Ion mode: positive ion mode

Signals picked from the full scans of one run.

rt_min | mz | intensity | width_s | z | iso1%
16.51 | 567.570 | 2.9e1 | 6 | - | -
16.51 | 678.680 | 2.5e1 | 7 | - | -
16.51 | 649.644 | 2.0e1 | 5 | - | -
16.51 | 546.513 | 1.8e1 | 5 | - | -
16.51 | 715.208 | 1.3e1 | 2 | - | -
16.52 | 401.293 | 3.6e1 | 5 | - | -
16.52 | 563.528 | 3.0e1 | 8 | - | -
16.52 | 537.510 | 2.6e1 | 7 | - | -
16.52 | 518.463 | 1.9e1 | 5 | - | -
16.52 | 520.496 | 1.8e1 | 7 | - | -
16.52 | 492.456 | 1.7e1 | 4 | - | -
16.52 | 544.497 | 1.5e1 | 4 | - | -
16.52 | 184.987 | 3.7e1 | 2 | - | -
16.52 | 614.562 | 2.9e1 | 5 | - | -
16.52 | 591.564 | 2.8e1 | 9 | - | -
16.52 | 684.638 | 2.1e1 | 5 | - | -
16.52 | 506.471 | 2.0e1 | 13 | - | -
16.52 | 102.089 | 1.8e1 | 5 | - | -
16.52 | 170.103 | 1.4e1 | 4 | - | -
16.53 | 628.569 | 3.0e1 | 3 | - | -
16.53 | 577.552 | 2.7e1 | 4 | - | -
16.53 | 637.653 | 2.3e1 | 6 | - | -
16.53 | 626.567 | 2.2e1 | 6 | - | -
16.53 | 702.548 | 1.6e1 | 6 | - | -
16.53 | 528.423 | 1.6e1 | 4 | - | -
16.54 | 324.331 | 5.8e1 | 4 | 1 | 26
16.54 | 626.208 | 5.2e1 | 7 | - | -
16.54 | 580.578 | 5.1e1 | 3 | - | -
16.54 | 406.338 | 3.5e1 | 7 | - | -
16.54 | 638.213 | 3.4e1 | 4 | - | -
16.54 | 600.553 | 2.7e1 | 5 | - | -
16.54 | 688.675 | 2.7e1 | 6 | - | -
16.54 | 929.593 | 2.0e1 | 4 | - | -
16.54 | 647.639 | 1.9e1 | 9 | - | -
16.54 | 780.538 | 1.6e1 | 3 | - | -
16.55 | 338.346 | 5.4e1 | 10 | - | -
16.55 | 616.580 | 4.1e1 | 9 | - | -
16.55 | 581.583 | 3.3e1 | 4 | - | -
16.55 | 553.550 | 3.0e1 | 14 | - | -
16.55 | 639.224 | 2.8e1 | 7 | 1 | 54
